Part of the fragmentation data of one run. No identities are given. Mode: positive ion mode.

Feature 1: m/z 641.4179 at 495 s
```
{117.059, 3}
{117.094, 3}
{175.138, 3}
{447.260, 3}
{447.293, 2}
{505.302, 2}
{563.338, 2}
{612.418, 4}
{612.916, 4}
{641.419, 100}
```

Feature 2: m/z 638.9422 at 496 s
```
{117.095, 97}
{175.137, 75}
{389.217, 52}
{389.254, 61}
{447.259, 51}
{505.297, 37}
{581.244, 44}
{612.412, 100}
{612.917, 51}
{635.424, 38}
```

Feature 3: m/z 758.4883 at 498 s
```
{117.095, 7}
{157.108, 3}
{175.136, 6}
{233.178, 4}
{313.201, 3}
{389.253, 3}
{447.295, 3}
{449.240, 2}
{681.403, 2}
{758.491, 100}
```

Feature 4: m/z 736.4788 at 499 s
```
{99.085, 2}
{103.044, 3}
{117.095, 9}
{175.137, 5}
{186.129, 3}
{233.177, 3}
{389.252, 2}
{579.336, 3}
{695.419, 3}
{736.479, 100}
```

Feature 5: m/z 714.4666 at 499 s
```
{117.095, 6}
{157.109, 3}
{175.137, 2}
{186.128, 2}
{233.176, 2}
{419.228, 2}
{447.295, 2}
{477.266, 2}
{593.355, 2}
{714.467, 100}
```

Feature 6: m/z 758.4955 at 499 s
```
{99.086, 3}
{103.044, 3}
{117.096, 9}
{157.106, 4}
{175.138, 8}
{389.253, 3}
{447.296, 3}
{681.408, 3}
{739.439, 4}
{758.493, 100}
```

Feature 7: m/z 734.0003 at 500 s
```
{103.044, 33}
{117.096, 100}
{157.127, 39}
{175.137, 84}
{233.176, 45}
{306.283, 33}
{405.209, 31}
{637.377, 33}
{695.423, 42}
{730.495, 69}
```

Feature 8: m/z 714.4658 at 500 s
```
{103.045, 3}
{117.096, 5}
{175.137, 4}
{186.128, 2}
{389.253, 2}
{419.224, 2}
{535.310, 2}
{651.391, 2}
{709.431, 3}
{714.465, 100}
```

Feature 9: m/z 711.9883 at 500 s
```
{103.043, 39}
{117.096, 76}
{175.136, 100}
{186.127, 34}
{233.177, 69}
{419.224, 34}
{535.311, 42}
{593.354, 42}
{708.464, 38}
{709.434, 33}
```

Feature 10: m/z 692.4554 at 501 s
```
{103.044, 2}
{117.095, 5}
{157.108, 2}
{175.138, 4}
{389.249, 2}
{447.291, 2}
{491.282, 2}
{607.366, 3}
{665.407, 2}
{692.451, 100}
```

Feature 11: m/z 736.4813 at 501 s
```
{99.086, 3}
{103.044, 3}
{115.080, 3}
{117.096, 6}
{157.107, 3}
{175.137, 5}
{186.127, 3}
{389.252, 4}
{637.377, 3}
{736.477, 100}
```

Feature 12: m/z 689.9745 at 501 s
```
{103.045, 43}
{117.095, 100}
{175.138, 67}
{186.127, 51}
{233.178, 59}
{389.250, 43}
{433.239, 43}
{607.367, 53}
{665.408, 50}
{686.458, 50}
```

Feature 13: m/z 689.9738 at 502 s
```
{103.043, 42}
{117.095, 100}
{161.085, 32}
{175.137, 73}
{186.128, 32}
{233.179, 40}
{433.243, 32}
{491.284, 38}
{607.368, 32}
{665.405, 31}
```

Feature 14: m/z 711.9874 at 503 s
```
{103.043, 50}
{117.095, 100}
{175.139, 67}
{233.178, 40}
{389.253, 48}
{708.483, 66}
{708.791, 72}
{708.977, 54}
{709.123, 47}
{709.442, 48}
```

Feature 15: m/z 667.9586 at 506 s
```
{117.095, 73}
{175.137, 85}
{233.176, 44}
{447.259, 30}
{563.344, 35}
{641.438, 55}
{641.937, 39}
{664.764, 67}
{665.098, 100}
{665.431, 73}
```

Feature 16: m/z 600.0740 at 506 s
```
{89.065, 37}
{117.094, 76}
{175.134, 100}
{313.199, 53}
{389.250, 80}
{447.297, 100}
{481.262, 33}
{505.333, 44}
{563.386, 32}
{597.350, 50}
```

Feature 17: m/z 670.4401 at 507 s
```
{99.085, 2}
{117.095, 6}
{175.136, 3}
{186.131, 2}
{389.217, 3}
{447.260, 4}
{505.298, 2}
{641.439, 3}
{641.937, 2}
{670.439, 100}
```

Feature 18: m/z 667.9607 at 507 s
```
{117.096, 44}
{175.135, 45}
{389.217, 20}
{447.260, 21}
{447.287, 19}
{563.339, 21}
{641.439, 26}
{664.763, 72}
{665.100, 100}
{665.431, 38}
```

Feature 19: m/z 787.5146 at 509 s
```
{117.095, 8}
{157.127, 4}
{175.136, 5}
{186.128, 3}
{389.253, 3}
{391.195, 3}
{447.294, 4}
{681.401, 3}
{739.447, 3}
{787.513, 100}
```

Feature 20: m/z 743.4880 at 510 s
```
{99.084, 3}
{117.097, 6}
{157.108, 3}
{175.136, 4}
{233.178, 4}
{389.254, 3}
{447.293, 4}
{477.268, 3}
{535.313, 3}
{743.488, 100}
```

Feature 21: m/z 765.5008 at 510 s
```
{103.043, 3}
{115.080, 3}
{117.096, 8}
{175.136, 5}
{186.128, 5}
{447.294, 4}
{521.294, 3}
{637.380, 3}
{695.418, 3}
{765.501, 100}
```

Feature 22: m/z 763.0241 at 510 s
```
{99.086, 40}
{103.044, 29}
{117.096, 100}
{175.135, 91}
{233.179, 43}
{389.250, 33}
{405.212, 29}
{637.379, 40}
{695.422, 31}
{759.509, 42}
```

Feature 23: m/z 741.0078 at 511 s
```
{117.095, 100}
{157.109, 35}
{157.127, 41}
{175.136, 87}
{186.127, 32}
{233.176, 48}
{389.256, 39}
{447.294, 46}
{535.307, 40}
{651.395, 33}
```

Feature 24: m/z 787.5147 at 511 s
```
{117.095, 13}
{157.107, 3}
{157.127, 5}
{175.137, 8}
{186.128, 5}
{233.177, 4}
{389.250, 4}
{447.296, 5}
{623.363, 3}
{787.514, 100}
```

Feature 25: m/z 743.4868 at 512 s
```
{117.095, 8}
{157.109, 3}
{175.137, 6}
{233.178, 3}
{389.253, 4}
{419.228, 3}
{447.294, 4}
{505.334, 3}
{709.431, 3}
{743.486, 100}
```

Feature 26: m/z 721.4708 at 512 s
```
{117.096, 4}
{157.107, 3}
{175.134, 5}
{186.129, 3}
{233.178, 2}
{389.254, 3}
{433.243, 3}
{448.297, 2}
{665.405, 2}
{721.473, 100}
```

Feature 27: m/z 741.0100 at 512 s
```
{103.043, 41}
{117.095, 100}
{157.108, 50}
{157.128, 37}
{175.137, 94}
{186.129, 37}
{233.177, 42}
{389.253, 39}
{709.435, 36}
{737.488, 68}
```

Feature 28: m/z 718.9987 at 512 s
```
{117.096, 100}
{175.137, 84}
{186.127, 41}
{233.178, 41}
{375.201, 50}
{389.252, 36}
{433.248, 35}
{447.294, 33}
{549.323, 31}
{665.407, 49}
```

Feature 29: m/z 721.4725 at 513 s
```
{117.095, 8}
{175.135, 4}
{389.254, 4}
{433.244, 3}
{447.296, 3}
{491.281, 3}
{505.333, 3}
{549.326, 3}
{665.404, 4}
{721.473, 100}
```

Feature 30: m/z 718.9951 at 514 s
```
{99.085, 50}
{103.044, 44}
{117.096, 100}
{157.127, 66}
{175.137, 91}
{233.179, 59}
{389.252, 65}
{447.293, 42}
{665.406, 45}
{715.480, 43}
```

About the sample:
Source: Mus musculus
MS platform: impact
Sample: treatment: Trypanosoma cruzi infection (CL+Luc); material: feces; health: Chagas disease (infected); infection phase: post; extract: 50% methanol; method: LC-MS C18 positive ESI, maXis Impact; time: day 49 post-infection; latitude and longitude as deposited: 32.84 N, 117.26 W
